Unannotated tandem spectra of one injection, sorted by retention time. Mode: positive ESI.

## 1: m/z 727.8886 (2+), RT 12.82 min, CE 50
151.3037 12
171.0764 15
218.3780 11
228.4175 100
236.9978 13
267.1202 12
338.4961 12
361.8174 11
495.0705 13
727.8898 52

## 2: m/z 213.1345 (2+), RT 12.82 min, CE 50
56.0494 5
58.0651 6
60.0557 7
70.0651 23
83.0603 21
86.0965 28
93.0447 11
110.0712 100
116.0710 7
156.1136 4
158.0920 6
175.1189 20
228.4174 9
288.2027 10

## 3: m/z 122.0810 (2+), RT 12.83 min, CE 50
56.0494 100
57.0334 61
69.0334 8
70.0650 19
74.0600 9
84.0807 12
87.0440 5
104.0705 95
105.0741 6
122.0810 92
130.0866 4

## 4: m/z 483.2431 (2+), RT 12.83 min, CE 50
115.7585 14
121.9425 13
127.0861 19
128.6447 13
155.0813 14
159.3027 14
200.9286 13
222.1297 13
228.4176 100
231.3774 13
653.3469 22
724.3712 16
898.3185 15

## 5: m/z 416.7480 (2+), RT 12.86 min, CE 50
112.0875 33
129.1031 29
173.1287 92
228.4001 78
228.4310 100
230.7117 28
258.1578 30
338.4255 29

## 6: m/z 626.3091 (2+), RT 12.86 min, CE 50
228.2776 27
228.3800 81
228.3965 50
228.4306 100
279.3409 33
301.5247 25
309.7455 25
403.4229 28

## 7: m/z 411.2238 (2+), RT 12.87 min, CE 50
86.3459 15
93.6187 11
101.0705 19
107.2017 13
129.1024 22
130.0861 62
136.0754 74
136.4837 13
143.5262 13
147.1131 45
174.0912 22
192.1017 18
228.3951 31
228.4266 100
237.1229 93
310.1741 16
504.1724 12

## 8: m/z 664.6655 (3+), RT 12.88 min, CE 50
155.0819 30
171.0777 24
228.4029 100
228.4355 87
229.1886 23
232.0943 25
396.2094 34
649.6615 38
650.0006 49
650.3356 50

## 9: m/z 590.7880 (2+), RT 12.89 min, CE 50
171.0768 26
179.6614 22
228.4105 100
306.5192 20
959.9533 21

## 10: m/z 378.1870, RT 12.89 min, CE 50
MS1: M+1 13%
70.0650 100
72.0443 11
217.1179 25
269.8427 7

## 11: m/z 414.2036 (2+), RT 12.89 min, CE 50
127.0863 38
129.1024 35
143.0816 43
228.4050 100
228.4359 38
244.1662 63
301.1869 47
580.6468 22

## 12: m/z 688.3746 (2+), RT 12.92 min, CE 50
171.0761 8
191.3067 6
228.4174 100
474.2207 6
603.3179 9
603.8287 6
688.3671 16
1026.8363 6

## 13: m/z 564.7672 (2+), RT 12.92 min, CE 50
167.1546 9
187.1068 10
205.0192 8
221.8444 9
228.3971 37
228.4292 100

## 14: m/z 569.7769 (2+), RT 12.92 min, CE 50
127.0870 22
129.1028 15
228.3943 26
228.4245 100
280.4826 13
411.3197 11
773.9795 13
1008.6276 15

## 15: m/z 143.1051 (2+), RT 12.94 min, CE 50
55.0542 28
57.3910 18
70.0651 82
70.8478 18
72.0805 21
78.5657 48
85.0837 20
92.5635 77
112.0870 40
177.9487 20
183.3357 19
228.4061 100
228.4366 28

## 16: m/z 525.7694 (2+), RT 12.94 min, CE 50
228.4172 100
430.4245 6

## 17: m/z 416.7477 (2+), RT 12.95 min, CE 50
95.8553 12
114.0995 11
132.7787 12
151.6327 11
173.1285 26
228.3950 23
228.4260 100
241.1289 12
322.7457 12
329.3145 11
385.5312 14
492.2534 11
620.6749 12

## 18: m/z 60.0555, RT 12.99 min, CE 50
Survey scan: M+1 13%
42.0336 6
43.0178 28
43.0290 23
52.6501 2
60.0555 100

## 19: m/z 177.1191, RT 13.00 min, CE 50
60.0555 37
61.0591 5
70.0650 100
71.0684 34
72.0719 14
72.0807 4
117.0741 4
118.0751 18
130.0975 5
132.1024 4
160.0972 5

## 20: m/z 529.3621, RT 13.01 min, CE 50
74.5217 87
83.6225 100
85.4231 93
175.1187 90
225.3463 87
236.8824 95
320.4268 98
324.2598 85

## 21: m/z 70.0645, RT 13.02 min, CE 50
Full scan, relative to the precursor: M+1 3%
41.0384 1
43.0541 1
68.0495 1
70.0650 100

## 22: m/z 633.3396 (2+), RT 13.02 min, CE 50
158.4810 22
169.7915 22
228.3885 89
228.4360 100
228.4883 24
415.6879 25

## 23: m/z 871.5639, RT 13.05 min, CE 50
101.9595 88
163.0218 97
243.9181 100
484.9714 96

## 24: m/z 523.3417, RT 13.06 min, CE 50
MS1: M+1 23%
70.0651 22
80.0214 9
118.4592 9
124.3167 9
132.3715 9
137.2369 9
175.1189 45
228.3947 12
228.4247 100

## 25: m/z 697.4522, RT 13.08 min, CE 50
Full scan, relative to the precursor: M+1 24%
75.4263 27
83.9439 25
86.0594 24
131.3380 24
152.9178 25
161.2927 29
228.4119 100
265.4579 23
299.5175 27

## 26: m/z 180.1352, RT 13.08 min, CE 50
61.0590 58
73.0751 100
74.0784 72
120.0839 29

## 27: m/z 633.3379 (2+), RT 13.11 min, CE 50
142.7391 16
143.1180 20
228.4176 100
633.3384 21

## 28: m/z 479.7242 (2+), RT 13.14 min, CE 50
106.0501 18
228.4170 100
274.6494 15

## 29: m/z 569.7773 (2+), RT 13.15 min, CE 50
127.0866 18
129.1030 13
155.0817 16
171.0754 14
228.4117 100
337.5230 14
418.2662 15
628.2693 17
913.4498 17

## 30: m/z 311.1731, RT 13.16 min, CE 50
84.0806 100
85.0839 43
129.1022 4

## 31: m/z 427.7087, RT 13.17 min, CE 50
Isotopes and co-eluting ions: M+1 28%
66.9399 17
70.0649 100
114.5403 20
118.3995 16
127.1771 18
228.4187 93
228.4677 15
229.3343 17
352.1038 16

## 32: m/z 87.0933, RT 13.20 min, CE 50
41.0384 15
42.0419 23
70.0731 100

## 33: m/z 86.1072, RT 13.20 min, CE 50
41.0385 25
69.0697 100

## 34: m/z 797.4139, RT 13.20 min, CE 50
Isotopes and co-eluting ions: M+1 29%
84.0809 100
86.0602 51
98.0914 30
127.0867 56
155.0818 31
187.1085 60
223.7921 30
372.8097 30
454.2312 96
766.2472 33
797.4109 42

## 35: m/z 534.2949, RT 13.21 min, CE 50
58.0652 45
58.9311 31
168.0686 51
225.1274 100

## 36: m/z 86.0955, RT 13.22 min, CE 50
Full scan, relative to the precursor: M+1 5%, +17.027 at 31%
41.0385 1
69.0698 4
86.0963 100

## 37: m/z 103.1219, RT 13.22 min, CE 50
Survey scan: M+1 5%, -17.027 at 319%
69.0698 9
86.0963 100

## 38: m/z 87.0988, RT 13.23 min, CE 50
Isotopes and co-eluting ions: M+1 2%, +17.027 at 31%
41.0384 1
42.0419 1
70.0731 5
87.0996 100

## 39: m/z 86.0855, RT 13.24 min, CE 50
41.0385 23
69.0698 100

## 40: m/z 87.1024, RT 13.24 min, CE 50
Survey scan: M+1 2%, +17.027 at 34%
41.0385 1
42.0419 1
70.0731 4
87.0996 100

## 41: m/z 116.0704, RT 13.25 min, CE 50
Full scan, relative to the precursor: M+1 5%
70.0650 100
116.0705 20

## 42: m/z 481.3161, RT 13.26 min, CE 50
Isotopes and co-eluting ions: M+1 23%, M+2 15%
58.8886 11
117.9786 10
174.5415 12
228.4046 100
228.4372 52
384.9321 14

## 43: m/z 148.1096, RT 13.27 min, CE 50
84.0806 30
85.0839 100
131.0897 20

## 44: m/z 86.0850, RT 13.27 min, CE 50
41.0385 24
69.0698 100

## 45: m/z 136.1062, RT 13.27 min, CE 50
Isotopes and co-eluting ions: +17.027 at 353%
89.0974 100
136.1063 21

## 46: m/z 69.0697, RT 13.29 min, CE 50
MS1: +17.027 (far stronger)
41.0385 100
69.0699 16

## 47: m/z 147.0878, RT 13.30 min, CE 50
84.0806 100
130.0862 18

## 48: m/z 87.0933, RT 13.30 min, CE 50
41.0385 12
42.0418 29
70.0731 100

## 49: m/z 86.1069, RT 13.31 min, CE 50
41.0385 29
69.0698 100

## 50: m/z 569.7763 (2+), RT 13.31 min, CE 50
124.0960 13
126.2809 15
228.4246 100
673.0919 14

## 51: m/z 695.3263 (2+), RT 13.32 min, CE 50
153.5572 11
165.0563 9
214.4240 9
220.9390 10
228.4175 100
695.3300 20
1345.5028 10

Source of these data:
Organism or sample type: Escherichia coli
MS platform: Thermo Orbitrap Exploris 240
Sample: strain: clinical isolate; time: 2 h; dose: 4x MIC; material: culture supernatant; timepoint: 2h; sample source: E coli bacteria medium supernatant
Data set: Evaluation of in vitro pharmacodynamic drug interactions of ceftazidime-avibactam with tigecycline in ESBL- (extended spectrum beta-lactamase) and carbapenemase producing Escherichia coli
